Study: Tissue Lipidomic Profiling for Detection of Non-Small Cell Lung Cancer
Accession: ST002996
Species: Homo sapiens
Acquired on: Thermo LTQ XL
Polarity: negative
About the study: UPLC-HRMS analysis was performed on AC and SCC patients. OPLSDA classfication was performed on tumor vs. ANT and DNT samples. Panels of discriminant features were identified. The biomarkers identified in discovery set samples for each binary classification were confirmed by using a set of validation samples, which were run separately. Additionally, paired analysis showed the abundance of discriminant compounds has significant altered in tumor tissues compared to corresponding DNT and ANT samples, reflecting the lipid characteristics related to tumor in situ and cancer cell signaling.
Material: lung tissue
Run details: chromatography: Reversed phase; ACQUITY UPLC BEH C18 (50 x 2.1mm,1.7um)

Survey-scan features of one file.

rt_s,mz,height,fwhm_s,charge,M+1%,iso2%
959,724.987,8.4e4,7,2,93,-
959,361.163,7.0e4,12,-,-,-
959,151.013,6.6e4,60,-,-,-
959,117.018,6.2e4,15,-,-,-
959,155.008,6.1e4,83,-,-,-
959,132.922,5.5e4,18,-,-,-
959,188.887,5.4e4,14,-,-,-
959,219.044,5.1e4,18,-,-,-
959,139.013,5.0e4,48,-,-,-
959,296.067,4.8e4,37,-,-,-
959,163.060,4.6e4,11,-,-,-
959,184.889,4.4e4,15,-,-,-
959,222.877,4.1e4,15,-,-,-
959,121.942,4.1e4,15,-,-,-
959,930.848,3.6e4,19,1,75,-
959,122.034,3.6e4,35,-,-,-
959,185.005,3.5e4,18,-,-,-
959,220.876,3.1e4,18,-,-,-
959,166.024,3.1e4,73,-,-,-
959,132.029,2.9e4,12,-,-,-
959,118.898,2.8e4,46,-,-,-
959,173.045,2.7e4,38,-,-,-
959,187.060,2.5e4,25,-,-,-
959,1123.937,2.5e4,10,-,-,-
960,135.030,2.1e5,161,-,-,-
960,256.954,1.9e5,64,-,-,-
960,387.114,1.2e5,13,1,18,-
960,119.945,1.1e5,17,-,-,-
960,723.473,1.0e5,8,-,-,-
960,176.825,9.1e4,17,-,-,-
960,157.010,8.4e4,17,-,-,-
960,160.014,7.3e4,81,-,-,-
960,127.036,7.2e4,17,-,-,-
960,129.974,6.8e4,17,-,-,-
960,210.949,5.3e4,17,-,-,-
960,204.956,4.5e4,13,-,-,-
960,227.076,4.2e4,10,-,-,-
960,378.918,3.9e4,18,-,-,-
960,947.839,3.8e4,12,1,70,-
960,230.955,3.5e4,32,-,-,-
960,204.992,3.5e4,26,-,-,-
960,136.871,3.4e4,15,-,-,-
960,946.834,3.4e4,16,-,-,-
960,920.820,3.4e4,11,1,71,-
960,164.926,3.0e4,8,-,-,-
960,226.965,3.0e4,18,-,-,-
960,219.878,2.9e4,23,-,-,-
960,280.938,2.9e4,54,-,-,-
960,220.146,2.8e4,22,-,-,-
960,195.854,2.6e4,20,-,-,-
961,455.101,3.9e5,17,1,18,-
961,162.892,9.2e4,15,-,-,-
961,160.891,7.9e4,14,-,-,-
961,156.893,6.5e4,18,-,-,-
961,429.150,6.2e4,19,-,-,-
961,242.943,6.1e4,15,-,-,-
961,956.865,5.0e4,17,1,61,-
961,262.768,4.8e4,29,-,-,-
961,144.922,4.6e4,27,-,-,-
961,188.020,4.4e4,134,-,-,-
961,334.075,4.3e4,40,-,-,-
961,158.892,4.2e4,34,-,-,-
961,161.893,4.0e4,10,-,-,-
961,164.894,3.8e4,14,-,-,-
961,117.927,3.4e4,37,-,-,-
961,1097.921,3.3e4,8,-,-,-
961,264.766,3.3e4,25,-,-,-
961,117.007,3.2e4,20,-,-,-
961,739.002,3.2e4,7,-,-,-
961,164.835,3.1e4,35,-,-,-
961,251.092,2.9e4,14,-,-,-
961,378.153,2.9e4,30,-,-,-
961,231.086,2.9e4,8,-,-,-
961,104.952,2.8e4,10,-,-,-
961,184.025,2.8e4,119,-,-,-
961,264.063,2.8e4,36,-,-,-
962,295.064,4.7e5,43,-,-,-
962,144.026,3.1e5,31,-,-,-
962,136.014,1.6e5,74,-,-,-
962,274.981,9.4e4,33,-,-,-
962,101.979,9.2e4,34,-,-,-
962,248.849,6.9e4,33,-,-,-
962,223.984,6.6e4,26,-,-,-
962,259.816,5.0e4,36,-,-,-
962,102.955,4.4e4,15,-,-,-
962,135.018,3.9e4,117,-,-,-
962,310.931,3.3e4,50,-,-,-
962,127.002,3.3e4,46,-,-,-
962,163.025,3.0e4,66,-,-,-
962,117.918,2.6e4,20,-,-,-
962,222.027,2.5e4,89,-,-,-
962,192.004,2.5e4,67,-,-,-
964,143.033,2.5e4,99,-,-,-
965,103.975,1.2e5,38,-,-,-
965,174.001,3.5e4,37,-,-,-
965,254.975,2.4e4,33,-,-,-
966,246.852,5.7e4,29,-,-,-
966,402.064,3.3e4,21,-,-,-
966,356.919,2.8e4,61,-,-,-
970,109.003,3.5e4,83,-,-,-
970,250.846,3.2e4,32,-,-,-
974,264.934,4.6e4,58,-,-,-
974,958.879,4.4e4,17,1,53,-
974,933.867,3.3e4,13,-,-,-
975,932.864,3.2e4,17,-,-,-
975,231.983,2.7e4,47,-,-,-
977,135.030,2.0e5,15,1,10,-
977,376.085,1.7e5,53,-,-,-
979,196.027,6.6e4,59,-,-,-
979,271.006,4.3e4,71,-,-,-
980,262.879,2.1e5,45,-,-,-
980,161.977,3.9e4,33,-,-,-
980,213.910,2.4e4,51,-,-,-
981,133.998,3.8e5,24,-,-,-
981,407.168,1.1e5,77,1,28,-
981,250.964,6.6e4,57,-,-,-
981,295.950,4.2e4,31,-,-,-
981,567.080,3.0e4,27,-,-,-
981,166.986,2.6e4,28,-,-,-
983,342.052,4.2e4,88,-,-,-
986,134.893,1.2e5,18,-,-,-
993,145.998,3.2e5,27,-,-,-
994,174.828,3.5e4,24,-,-,-
996,135.030,1.6e5,8,-,-,-
997,133.998,3.7e5,7,-,-,-
997,119.006,3.7e4,63,-,-,-
1001,145.998,3.4e5,29,-,-,-
1001,298.956,4.9e4,44,-,-,-
1001,204.969,2.7e4,71,-,-,-
1007,139.006,1.3e5,61,-,-,-
1010,133.998,3.3e5,8,-,-,-
1011,858.678,2.4e4,14,-,-,-
1013,135.030,1.6e5,21,-,-,-
1022,133.998,3.1e5,11,-,-,-
1022,197.807,4.9e4,6,-,-,-
1028,145.998,2.9e5,6,-,-,-
1032,133.998,3.2e5,5,-,-,-
1038,133.998,3.3e5,8,-,-,-
1046,133.998,3.1e5,12,-,-,-
1046,145.998,3.0e5,38,-,-,-
1047,135.030,1.4e5,16,1,8,-
1069,133.998,2.7e5,7,-,-,-
1072,135.030,1.3e5,7,-,-,-
1075,133.998,2.8e5,6,-,-,-
1075,145.998,2.7e5,11,-,-,-
